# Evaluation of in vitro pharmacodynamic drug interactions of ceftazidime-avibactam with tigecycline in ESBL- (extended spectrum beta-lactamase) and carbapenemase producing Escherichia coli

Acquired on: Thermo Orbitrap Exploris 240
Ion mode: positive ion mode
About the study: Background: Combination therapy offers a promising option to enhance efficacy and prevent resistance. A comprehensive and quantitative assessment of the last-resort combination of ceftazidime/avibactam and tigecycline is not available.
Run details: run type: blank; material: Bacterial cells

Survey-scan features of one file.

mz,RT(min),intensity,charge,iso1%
181.0969,11.35,4.4e4,-,-
189.1595,11.35,1.3e4,-,-
120.0554,11.37,2.6e4,-,-
148.0773,11.37,2.0e4,-,-
124.0390,11.37,1.4e4,-,-
169.0606,11.37,1.4e4,-,-
196.1258,11.37,1.3e4,-,-
179.0813,11.37,1.3e4,-,-
101.1072,11.38,1.9e4,-,-
214.2526,11.38,1.4e4,-,-
188.9783,11.38,1.3e4,-,-
155.1177,11.40,1.2e5,-,-
236.1391,11.40,1.6e4,-,-
251.1850,11.40,1.4e4,-,-
231.1337,11.42,2.1e4,-,-
195.1125,11.45,4.0e4,-,-
184.1078,11.45,1.6e4,-,-
232.8963,11.45,1.4e4,-,-
132.0653,11.46,2.5e5,-,-
225.1595,11.46,1.6e4,-,-
188.1755,11.46,1.4e4,-,-
168.1129,11.48,1.6e4,-,-
332.3175,11.48,1.3e4,-,-
225.0868,11.49,3.6e4,-,-
140.0703,11.49,3.0e4,-,-
224.0948,11.49,1.7e4,-,-
184.1523,11.49,1.5e4,-,-
156.1210,11.51,1.4e4,-,-
227.0813,11.51,1.4e4,-,-
142.9909,11.51,1.3e4,-,-
181.0969,11.52,4.8e4,-,-
84.0806,11.55,1.8e5,-,-
565.5657,11.55,3.4e4,-,-
182.1285,11.55,1.6e4,-,-
535.8372,11.55,1.3e4,-,-
106.0497,11.57,1.1e5,-,-
128.1068,11.57,1.7e4,-,-
316.2226,11.57,1.5e4,-,-
259.1649,11.59,1.3e4,-,-
132.0653,11.60,2.4e5,-,-
134.0809,11.60,1.8e5,-,-
138.1023,11.60,1.7e4,-,-
96.0555,11.60,1.4e4,-,-
242.9251,11.60,1.4e4,-,-
187.1261,11.60,1.4e4,-,-
149.0595,11.62,1.9e4,-,-
104.1262,11.62,1.7e4,-,-
175.0863,11.62,1.3e4,-,-
195.1125,11.63,4.2e4,-,-
244.2825,11.63,1.3e4,-,-
116.0737,11.65,2.5e4,-,-
74.0962,11.66,3.1e5,-,-
74.0598,11.66,2.2e5,-,-
68.0493,11.66,1.5e4,-,-
296.8654,11.66,1.4e4,-,-
289.1543,11.66,1.3e4,-,-
195.1122,11.69,3.6e4,-,-
140.0703,11.69,2.7e4,-,-
123.1028,11.69,1.4e4,-,-
140.9615,11.71,1.8e4,-,-
82.9447,11.71,1.5e4,-,-
214.1183,11.71,1.4e4,-,-
87.0915,11.71,1.4e4,-,-
188.0915,11.71,1.4e4,-,-
149.0707,11.73,1.3e4,-,-
132.0653,11.74,2.5e5,-,-
195.1125,11.74,4.2e4,-,-
140.0703,11.74,2.4e4,-,-
117.0673,11.74,1.7e4,-,-
208.1329,11.74,1.3e4,-,-
163.0863,11.74,1.2e4,-,-
89.0418,11.76,2.0e4,-,-
238.1547,11.76,1.4e4,-,-
196.1258,11.76,1.4e4,-,-
185.9831,11.77,1.7e4,-,-
177.0768,11.77,1.4e4,-,-
600.4669,11.79,1.7e4,-,-
170.0922,11.79,1.3e4,-,-
131.0894,11.79,1.3e4,-,-
103.1228,11.80,2.2e5,-,-
74.0599,11.80,2.1e5,-,-
60.0443,11.80,1.7e5,-,-
83.0602,11.80,1.4e5,-,-
190.1265,11.80,1.9e4,-,-
124.0391,11.80,1.4e4,-,-
261.1305,11.80,1.3e4,-,-
106.0497,11.82,1.1e5,-,-
130.0496,11.85,1.7e5,-,-
117.0664,11.85,1.5e4,-,-
181.0969,11.86,5.0e4,-,-
306.8942,11.86,2.1e4,-,-
188.1755,11.86,1.6e4,-,-
584.4721,11.86,1.3e4,-,-
159.1207,11.86,1.3e4,-,-
263.0823,11.86,1.3e4,-,-
74.0599,11.88,2.5e5,-,-
540.4462,11.88,1.5e4,-,-
393.2970,11.88,1.4e4,-,-
164.0914,11.88,1.3e4,-,-
74.0962,11.89,3.0e5,-,-
238.1547,11.89,1.2e4,-,-
117.1020,11.91,2.8e4,-,-
182.1285,11.91,1.5e4,-,-
124.0787,11.93,1.3e4,-,-
494.8112,11.94,1.6e5,1,14
303.8833,11.94,6.8e4,-,-
470.8109,11.94,6.6e4,-,-
488.8214,11.94,2.4e4,-,-
538.5379,11.94,2.0e4,-,-
468.8157,11.94,1.8e4,-,-
535.8374,11.94,1.8e4,-,-
66.0337,11.94,1.3e4,-,-
74.0599,11.96,2.3e5,-,-
131.0894,11.96,1.5e4,-,-
198.1316,11.96,1.5e4,-,-
252.1339,11.96,1.3e4,-,-
174.9565,11.96,1.3e4,-,-
194.1285,11.96,1.3e4,-,-
192.1380,11.96,1.2e4,-,-
140.0703,11.97,2.2e4,-,-
178.0973,11.97,1.4e4,-,-
156.0765,12.00,6.0e4,-,-
117.0668,12.00,1.8e4,-,-
72.0442,12.00,1.5e4,-,-
132.0983,12.00,1.2e4,-,-
142.9909,12.02,1.4e4,-,-
153.1384,12.03,1.2e4,-,-
60.0442,12.05,1.5e5,-,-
163.0976,12.05,1.4e4,-,-
236.1390,12.06,1.6e4,-,-
259.1649,12.06,1.3e4,-,-
74.0962,12.08,3.1e5,-,-
132.0653,12.08,2.4e5,-,-
140.0702,12.08,3.3e4,-,-
263.0822,12.08,1.2e4,-,-
316.2225,12.10,1.3e4,-,-
120.0653,12.11,4.2e5,-,-
195.1124,12.13,4.2e4,-,-
61.0395,12.13,1.3e4,-,-
276.1702,12.13,1.3e4,-,-
60.0442,12.14,1.5e5,-,-
106.0496,12.14,1.0e5,-,-
176.0816,12.14,1.6e4,-,-
244.1370,12.16,1.7e4,-,-
89.1071,12.16,1.6e4,-,-
182.1366,12.17,1.8e4,-,-
162.9067,12.17,1.5e4,-,-
137.0455,12.17,1.4e4,-,-
288.9214,12.19,1.5e4,-,-
377.3257,12.19,1.4e4,-,-
138.1023,12.19,1.4e4,-,-
120.0653,12.20,4.0e5,-,-
213.0867,12.20,1.8e4,-,-
504.8325,12.20,1.4e4,-,-
193.1333,12.20,1.3e4,-,-
332.3173,12.20,1.3e4,-,-
132.0653,12.22,2.5e5,-,-
87.0915,12.22,1.3e4,-,-
142.0972,12.24,1.5e4,-,-
139.0500,12.24,1.3e4,-,-
492.8155,12.25,3.4e4,-,-
521.7715,12.25,2.6e4,-,-
177.0768,12.25,1.4e4,-,-
133.0857,12.25,1.3e4,-,-
185.9886,12.25,1.3e4,-,-
114.1275,12.25,1.2e4,-,-
74.0963,12.28,3.1e5,-,-
117.1384,12.28,5.4e4,-,-
182.1285,12.28,1.7e4,-,-
255.1336,12.28,1.4e4,-,-
178.0973,12.30,1.6e4,-,-
289.1542,12.30,1.3e4,-,-
74.0599,12.31,2.2e5,-,-
132.1037,12.31,2.7e4,-,-
72.0811,12.31,1.6e4,-,-
149.0707,12.31,1.5e4,-,-
131.0813,12.31,1.4e4,-,-
195.1125,12.33,4.0e4,-,-
143.9965,12.33,1.5e4,-,-
194.1173,12.34,1.7e5,-,-
408.3678,12.34,1.8e4,-,-
186.1122,12.34,1.4e4,-,-
707.4897,12.37,1.8e4,-,-
216.1227,12.37,1.3e4,-,-
195.1125,12.40,4.5e4,-,-
153.1384,12.40,1.5e4,-,-
164.0915,12.40,1.4e4,-,-
177.0769,12.40,1.4e4,-,-
82.0649,12.40,1.4e4,-,-
106.0497,12.42,1.0e5,-,-
184.1078,12.42,1.4e4,-,-
272.1682,12.45,1.4e4,-,-
60.0443,12.47,1.6e5,-,-
195.1124,12.47,3.7e4,-,-
140.0703,12.47,2.9e4,-,-
148.0867,12.47,1.6e4,-,-
259.1649,12.47,1.6e4,-,-
112.0504,12.47,1.4e4,-,-
344.2538,12.47,1.3e4,-,-
83.0602,12.48,1.3e5,-,-
